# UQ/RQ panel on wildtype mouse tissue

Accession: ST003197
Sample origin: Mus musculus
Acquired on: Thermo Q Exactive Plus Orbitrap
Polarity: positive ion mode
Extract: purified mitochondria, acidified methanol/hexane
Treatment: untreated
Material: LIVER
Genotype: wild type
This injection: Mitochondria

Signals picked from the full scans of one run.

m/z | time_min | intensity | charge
663.5 | 0.05 | 1.0e5 | -
663.5 | 0.07 | 1.1e5 | -
663.5 | 0.13 | 1.2e5 | -
663.5 | 0.21 | 1.1e5 | 1
663.5 | 0.29 | 1.1e5 | -
663.5 | 0.34 | 1.1e5 | -
663.5 | 0.35 | 1.1e5 | -
663.5 | 0.38 | 1.2e5 | -
663.5 | 0.39 | 1.1e5 | -
663.5 | 0.65 | 1.2e5 | 1
663.5 | 0.69 | 1.1e5 | -
663.5 | 0.84 | 1.1e5 | -
751.5 | 0.89 | 1.4e5 | -
663.5 | 0.89 | 1.1e5 | 1
768.5 | 0.89 | 4.5e5 | 1
773.5 | 0.89 | 1.3e5 | 1
752.5 | 0.89 | 1.3e5 | 1
708.5 | 0.92 | 1.1e5 | 1
663.5 | 0.93 | 1.1e5 | -
664.5 | 0.94 | 1.7e5 | 1
663.5 | 0.97 | 1.1e5 | -
620.4 | 0.97 | 1.4e5 | 1
663.5 | 1.01 | 1.0e5 | -
663.5 | 1.04 | 1.1e5 | -
644.5 | 1.06 | 1.5e5 | 1
663.5 | 1.07 | 1.1e5 | -
663.5 | 1.09 | 1.1e5 | -
600.5 | 1.09 | 1.2e5 | 1
663.5 | 1.10 | 1.1e5 | -
663.5 | 1.15 | 1.1e5 | -
663.5 | 1.20 | 1.2e5 | -
663.5 | 1.28 | 1.2e5 | -
663.5 | 1.30 | 1.2e5 | 1
663.5 | 1.35 | 1.2e5 | -
663.5 | 1.41 | 1.2e5 | -
663.5 | 1.42 | 1.1e5 | -
663.5 | 1.47 | 1.1e5 | 1
628.5 | 1.48 | 1.1e5 | 1
663.5 | 1.48 | 1.1e5 | -
663.5 | 1.52 | 1.1e5 | 1
663.5 | 1.69 | 1.1e5 | -
663.5 | 1.72 | 1.0e5 | -
663.5 | 1.74 | 1.1e5 | -
663.5 | 1.77 | 1.0e5 | -
663.5 | 1.82 | 1.2e5 | -
663.5 | 1.88 | 1.1e5 | 1
663.5 | 1.91 | 1.1e5 | -
663.5 | 1.95 | 1.1e5 | -
663.5 | 2.04 | 1.2e5 | -
663.5 | 2.12 | 1.2e5 | -
663.5 | 2.16 | 1.3e5 | -
663.5 | 2.22 | 1.1e5 | -
663.5 | 2.28 | 1.2e5 | -
663.5 | 2.32 | 1.1e5 | -
663.5 | 2.33 | 1.1e5 | -
663.5 | 2.41 | 1.1e5 | -
663.5 | 2.49 | 1.2e5 | -
663.5 | 2.55 | 1.2e5 | -
663.5 | 2.57 | 1.1e5 | -
663.5 | 2.58 | 1.3e5 | -
663.5 | 2.62 | 1.4e5 | 1
663.5 | 2.65 | 1.4e5 | 1
663.5 | 2.72 | 1.1e5 | -
663.5 | 2.74 | 1.2e5 | -
663.5 | 2.90 | 1.3e5 | -
663.5 | 2.95 | 1.2e5 | -
663.5 | 3.00 | 1.2e5 | -
663.5 | 3.01 | 1.2e5 | -
663.5 | 3.21 | 1.1e5 | -
663.5 | 3.32 | 1.2e5 | -
663.5 | 3.72 | 1.2e5 | -
663.5 | 3.89 | 1.2e5 | -
810.6 | 3.91 | 1.3e5 | 1
763.5 | 3.95 | 1.6e5 | -
762.5 | 4.01 | 5.7e5 | 1
928.8 | 4.02 | 1.1e5 | 1
663.5 | 4.04 | 1.5e5 | -
738.5 | 4.06 | 3.6e5 | 1
675.7 | 4.07 | 1.8e5 | 1
796.6 | 4.07 | 1.3e5 | 1
620.4 | 4.07 | 1.1e5 | -
628.2 | 4.09 | 1.7e6 | 1
630.2 | 4.09 | 7.8e5 | 1
678.5 | 4.09 | 1.1e5 | -
812.5 | 4.10 | 2.5e5 | 1
634.5 | 4.10 | 1.1e5 | -
603.5 | 4.13 | 1.1e5 | -
672.5 | 4.15 | 1.4e5 | 1
633.0 | 4.17 | 1.3e5 | -
628.5 | 4.17 | 1.2e5 | 1
708.5 | 4.18 | 1.5e5 | -
685.4 | 4.18 | 1.4e5 | -
620.4 | 4.18 | 1.3e5 | -
604.0 | 4.18 | 1.0e5 | -
729.4 | 4.18 | 1.0e5 | -
648.5 | 4.19 | 1.0e5 | 1
661.5 | 4.21 | 2.2e5 | 1
735.5 | 4.21 | 1.0e5 | -
706.5 | 4.22 | 1.3e5 | 1
641.4 | 4.23 | 1.6e5 | -
934.6 | 4.23 | 1.3e5 | -
856.5 | 4.23 | 1.2e5 | 1
677.5 | 4.23 | 1.1e5 | -
702.2 | 4.24 | 2.1e6 | 1
704.2 | 4.24 | 1.1e6 | 1
705.2 | 4.24 | 5.2e5 | 1
632.4 | 4.24 | 5.2e5 | 1
615.4 | 4.24 | 3.8e5 | 1
607.4 | 4.24 | 2.2e5 | 1
660.4 | 4.24 | 2.1e5 | -
603.5 | 4.24 | 1.5e5 | 1
616.4 | 4.24 | 1.5e5 | -
604.0 | 4.24 | 1.2e5 | -
633.0 | 4.25 | 1.5e5 | 1
702.3 | 4.27 | 1.5e5 | -
632.5 | 4.29 | 2.0e5 | -
962.6 | 4.29 | 1.8e5 | 1
656.5 | 4.29 | 1.5e5 | 1
719.5 | 4.30 | 3.0e5 | -
690.5 | 4.30 | 2.9e5 | 1
662.0 | 4.30 | 2.0e5 | -
633.0 | 4.30 | 1.5e5 | -
661.5 | 4.31 | 2.5e5 | 1
665.4 | 4.31 | 2.5e5 | 1
682.5 | 4.31 | 2.0e5 | 1
710.5 | 4.31 | 1.7e5 | 1
691.0 | 4.32 | 2.2e5 | 1
647.4 | 4.32 | 1.8e5 | 1
619.4 | 4.32 | 1.7e5 | -
702.5 | 4.32 | 1.1e5 | 1
720.0 | 4.33 | 2.3e5 | 1
695.4 | 4.34 | 6.1e5 | -
712.5 | 4.34 | 4.6e5 | 1
740.5 | 4.34 | 3.6e5 | 1
720.5 | 4.34 | 1.4e5 | 1
679.4 | 4.36 | 3.6e6 | 1
696.5 | 4.36 | 1.6e6 | 1
776.2 | 4.36 | 1.5e6 | 1
724.5 | 4.36 | 9.7e5 | 1
778.2 | 4.36 | 8.8e5 | 1
701.4 | 4.36 | 3.7e5 | 1
663.5 | 4.36 | 3.4e5 | -
748.6 | 4.36 | 2.9e5 | 1
777.6 | 4.36 | 2.6e5 | 1
749.1 | 4.36 | 2.3e5 | 1
806.6 | 4.36 | 2.1e5 | 1
611.4 | 4.36 | 1.8e5 | 1
807.1 | 4.36 | 1.8e5 | 1
752.5 | 4.36 | 1.5e5 | 1
717.4 | 4.36 | 1.3e5 | 1
836.1 | 4.37 | 1.3e5 | 1
638.5 | 4.39 | 5.7e5 | 1
666.5 | 4.39 | 1.4e5 | 1
835.6 | 4.39 | 1.3e5 | 1
643.4 | 4.41 | 1.5e5 | -
682.5 | 4.43 | 2.3e5 | 1
685.4 | 4.43 | 1.1e5 | -
647.4 | 4.44 | 1.9e6 | 1
623.4 | 4.44 | 1.6e5 | 1
627.4 | 4.44 | 1.2e5 | -
710.5 | 4.44 | 1.2e5 | 1
726.5 | 4.45 | 5.0e5 | 1
703.4 | 4.45 | 2.5e5 | 1
622.5 | 4.45 | 2.0e5 | -
722.5 | 4.45 | 1.5e5 | 1
677.4 | 4.45 | 1.2e5 | -
649.4 | 4.46 | 1.3e6 | 1
647.4 | 4.46 | 7.5e5 | -
694.5 | 4.46 | 3.6e5 | 1
671.4 | 4.46 | 1.8e5 | -
666.4 | 4.46 | 1.4e5 | 1
668.5 | 4.46 | 1.0e5 | -
810.7 | 4.47 | 1.2e5 | 1
603.5 | 4.49 | 1.5e5 | -
850.3 | 4.50 | 9.3e5 | 1
853.3 | 4.50 | 3.4e5 | 1
632.5 | 4.50 | 2.2e5 | 1
860.6 | 4.50 | 2.0e5 | 1
816.6 | 4.50 | 1.8e5 | 1
710.6 | 4.50 | 1.5e5 | 1
620.5 | 4.50 | 1.2e5 | 1
606.5 | 4.50 | 1.1e5 | -
608.5 | 4.51 | 6.3e5 | 1
888.6 | 4.51 | 5.2e5 | 1
617.5 | 4.51 | 1.8e5 | -
798.6 | 4.51 | 1.6e5 | 1
672.5 | 4.51 | 1.6e5 | 1
804.6 | 4.51 | 1.5e5 | 1
738.5 | 4.51 | 1.5e5 | 1
856.7 | 4.51 | 1.5e5 | 1
712.5 | 4.51 | 1.4e5 | 1
893.6 | 4.51 | 1.3e5 | -
803.6 | 4.51 | 1.2e5 | -
766.5 | 4.51 | 1.1e5 | 1
721.5 | 4.51 | 1.1e5 | 1
658.5 | 4.52 | 4.6e6 | 1
684.6 | 4.52 | 3.0e6 | 1
663.5 | 4.52 | 1.7e6 | 1
623.5 | 4.52 | 1.5e6 | 1
689.5 | 4.52 | 1.1e6 | 1
667.5 | 4.52 | 1.1e6 | 1
830.6 | 4.52 | 1.0e6 | 1
649.5 | 4.52 | 8.1e5 | 1
679.5 | 4.52 | 6.2e5 | 1
835.6 | 4.52 | 6.0e5 | 1
784.7 | 4.52 | 4.5e5 | 1
705.5 | 4.52 | 4.2e5 | 1
806.6 | 4.52 | 3.1e5 | 1
613.5 | 4.52 | 3.1e5 | 1
600.5 | 4.52 | 2.7e5 | -
810.7 | 4.52 | 2.6e5 | 1
766.7 | 4.52 | 2.3e5 | 1
740.5 | 4.52 | 2.1e5 | 1
768.5 | 4.52 | 1.8e5 | 1
615.6 | 4.52 | 1.5e5 | 1
792.7 | 4.52 | 1.3e5 | 1
858.7 | 4.52 | 1.1e5 | 1
641.5 | 4.53 | 2.2e6 | 1
634.5 | 4.53 | 1.6e6 | 1
618.5 | 4.53 | 7.3e5 | 1
639.5 | 4.53 | 5.3e5 | 1
691.5 | 4.53 | 4.4e5 | -
603.5 | 4.53 | 2.5e5 | -
744.6 | 4.53 | 2.4e5 | 1
895.7 | 4.53 | 2.4e5 | 1
601.5 | 4.53 | 1.9e5 | 1
921.7 | 4.53 | 1.9e5 | -
897.7 | 4.53 | 1.6e5 | 1
655.5 | 4.53 | 1.4e5 | 1
869.7 | 4.53 | 1.3e5 | 1
911.7 | 4.53 | 1.2e5 | -
867.7 | 4.53 | 1.2e5 | 1
941.7 | 4.53 | 1.2e5 | 1
923.7 | 4.53 | 1.1e5 | 1
607.4 | 4.54 | 1.3e6 | 1
652.5 | 4.54 | 4.5e5 | 1
624.4 | 4.54 | 3.8e5 | 1
653.4 | 4.54 | 1.9e5 | -
936.7 | 4.54 | 1.8e5 | 1
700.6 | 4.55 | 4.2e5 | 1
714.6 | 4.55 | 2.9e5 | 1
818.6 | 4.55 | 2.0e5 | 1
631.5 | 4.55 | 2.0e5 | -
772.6 | 4.55 | 2.0e5 | 1
758.6 | 4.55 | 1.9e5 | 1
844.7 | 4.55 | 1.6e5 | 1
712.6 | 4.55 | 1.6e5 | 1
728.6 | 4.55 | 1.1e5 | 1
760.6 | 4.55 | 1.0e5 | -
788.6 | 4.55 | 1.0e5 | 1
802.6 | 4.55 | 1.0e5 | -
610.6 | 4.56 | 1.8e5 | -
624.6 | 4.56 | 1.1e5 | -
696.5 | 4.57 | 2.5e5 | 1
786.6 | 4.57 | 2.1e5 | 1
724.5 | 4.57 | 1.9e5 | 1
697.5 | 4.57 | 1.1e5 | -
623.4 | 4.58 | 1.6e5 | -
939.8 | 4.59 | 2.4e5 | 1
647.5 | 4.60 | 8.2e5 | 1
648.5 | 4.60 | 3.9e5 | 1
600.6 | 4.60 | 2.5e5 | 1
692.5 | 4.60 | 1.9e5 | 1
961.8 | 4.60 | 1.4e5 | -
685.4 | 4.60 | 1.2e5 | -
838.6 | 4.60 | 1.2e5 | 1
604.5 | 4.60 | 1.1e5 | 1
663.5 | 4.61 | 6.9e5 | -
812.6 | 4.61 | 2.3e5 | 1
618.6 | 4.62 | 4.3e5 | 1
780.7 | 4.62 | 1.1e5 | 1
644.6 | 4.63 | 3.7e5 | 1
663.5 | 4.64 | 4.1e6 | 1
626.6 | 4.64 | 4.2e5 | 1
615.5 | 4.64 | 3.4e5 | 1
636.6 | 4.64 | 3.2e5 | 1
641.5 | 4.64 | 2.7e5 | 1
610.5 | 4.64 | 2.7e5 | 1
601.5 | 4.64 | 1.6e5 | 1
719.5 | 4.64 | 1.4e5 | 1
714.6 | 4.64 | 1.3e5 | 1
663.5 | 4.65 | 9.9e6 | 1
681.5 | 4.65 | 2.1e6 | -
664.5 | 4.66 | 1.0e7 | -
708.5 | 4.66 | 7.9e6 | -
681.5 | 4.66 | 4.1e6 | -
924.3 | 4.66 | 4.0e5 | 1
623.4 | 4.67 | 4.7e5 | 1
608.4 | 4.67 | 4.5e5 | 1
906.7 | 4.67 | 1.6e5 | -
833.6 | 4.67 | 1.5e5 | 1
892.7 | 4.67 | 1.4e5 | -
752.5 | 4.68 | 2.7e5 | 1
724.5 | 4.68 | 1.3e5 | 1
664.5 | 4.69 | 4.0e7 | 1
681.5 | 4.69 | 1.2e7 | 1
701.4 | 4.69 | 2.8e6 | 1
762.6 | 4.69 | 7.1e5 | 1
664.7 | 4.69 | 2.7e5 | -
722.5 | 4.69 | 2.7e5 | 1
797.4 | 4.69 | 2.4e5 | 1
774.6 | 4.69 | 1.2e5 | -
766.4 | 4.69 | 1.2e5 | 1
680.5 | 4.70 | 2.6e7 | 1
708.5 | 4.70 | 1.2e7 | 1
685.4 | 4.70 | 5.7e6 | 1
736.5 | 4.70 | 5.7e6 | 1
737.5 | 4.70 | 3.0e6 | 1
792.6 | 4.70 | 6.9e5 | 1
663.7 | 4.70 | 6.1e5 | 1
732.9 | 4.70 | 4.2e5 | 1
733.4 | 4.70 | 3.9e5 | 1
975.8 | 4.70 | 2.5e5 | 1
663.8 | 4.70 | 2.1e5 | 1
812.7 | 4.70 | 1.9e5 | 1
806.4 | 4.70 | 1.8e5 | -
798.4 | 4.70 | 1.8e5 | -
680.7 | 4.70 | 1.7e5 | 1
796.4 | 4.70 | 1.4e5 | -
691.9 | 4.70 | 1.3e5 | -
663.8 | 4.70 | 1.2e5 | 1
692.4 | 4.70 | 1.1e5 | -
663.5 | 4.71 | 8.9e7 | 1
664.5 | 4.71 | 4.1e7 | 1
607.4 | 4.71 | 3.1e6 | 1
726.5 | 4.71 | 1.0e6 | 1
663.2 | 4.71 | 5.8e5 | 1
836.6 | 4.71 | 4.0e5 | 1
807.4 | 4.71 | 3.1e5 | 1
834.7 | 4.71 | 1.2e5 | 1
708.5 | 4.72 | 1.0e7 | 1
750.5 | 4.72 | 1.3e6 | 1
814.6 | 4.72 | 2.5e5 | 1
819.6 | 4.72 | 1.6e5 | 1
632.6 | 4.72 | 1.3e5 | 1
731.5 | 4.73 | 5.3e5 | 1
907.7 | 4.73 | 1.3e5 | -
787.6 | 4.75 | 1.1e5 | -
761.6 | 4.76 | 2.0e5 | -
952.8 | 4.76 | 1.6e5 | 1
756.6 | 4.76 | 1.6e5 | 1
690.6 | 4.76 | 1.1e5 | -
978.8 | 4.76 | 1.1e5 | 1
620.6 | 4.77 | 1.4e6 | -
682.5 | 4.77 | 3.8e5 | -
957.7 | 4.77 | 1.5e5 | 1
617.5 | 4.78 | 1.8e5 | 1
610.6 | 4.78 | 1.6e5 | 1
638.6 | 4.78 | 1.5e5 | -
602.6 | 4.79 | 4.5e6 | 1
620.6 | 4.79 | 4.1e6 | 1
646.6 | 4.79 | 4.0e6 | 1
628.6 | 4.79 | 3.9e6 | 1
668.6 | 4.79 | 1.1e6 | 1
642.6 | 4.79 | 9.4e5 | 1
666.6 | 4.79 | 2.5e5 | 1
941.7 | 4.79 | 1.7e5 | 1
915.7 | 4.79 | 1.3e5 | 1
934.7 | 4.79 | 1.2e5 | -
615.6 | 4.79 | 1.1e5 | -
967.8 | 4.79 | 1.1e5 | 1
646.6 | 4.80 | 3.3e6 | 1
702.4 | 4.80 | 1.8e5 | 1
936.8 | 4.80 | 1.5e5 | -
962.8 | 4.80 | 1.0e5 | 1
628.6 | 4.82 | 9.5e5 | -
610.6 | 4.84 | 1.8e5 | 1
704.6 | 4.84 | 1.0e5 | 1
646.6 | 4.86 | 3.6e5 | -
769.6 | 4.86 | 2.3e5 | 1
790.7 | 4.86 | 2.2e5 | 1
795.6 | 4.86 | 1.6e5 | 1
764.6 | 4.87 | 3.0e5 | 1
685.4 | 4.87 | 2.6e5 | -
663.5 | 4.88 | 2.9e6 | 1
680.5 | 4.89 | 6.9e5 | -
656.6 | 4.91 | 1.1e5 | -
610.6 | 4.92 | 4.9e5 | 1
998.3 | 4.92 | 3.0e5 | 1
685.4 | 4.92 | 1.7e5 | 1
634.6 | 4.93 | 8.4e5 | 1
616.6 | 4.93 | 5.9e5 | 1
660.6 | 4.93 | 1.5e5 | 1
638.7 | 4.93 | 1.1e5 | -
610.6 | 4.96 | 6.1e5 | 1
610.2 | 4.97 | 1.5e6 | 1
608.6 | 4.97 | 4.1e5 | 1
613.2 | 4.97 | 2.7e5 | 1
626.5 | 4.97 | 2.0e5 | 1
750.4 | 4.97 | 1.3e5 | 1
904.8 | 4.97 | 1.2e5 | -
611.2 | 4.98 | 1.5e6 | -
603.5 | 4.98 | 3.3e5 | 1
709.5 | 4.98 | 1.6e5 | -
648.6 | 4.99 | 8.2e5 | -
610.2 | 5.00 | 4.0e6 | 1
612.2 | 5.00 | 1.8e6 | 1
680.5 | 5.00 | 3.7e5 | -
631.1 | 5.00 | 2.0e5 | 1
638.7 | 5.01 | 1.4e5 | 1
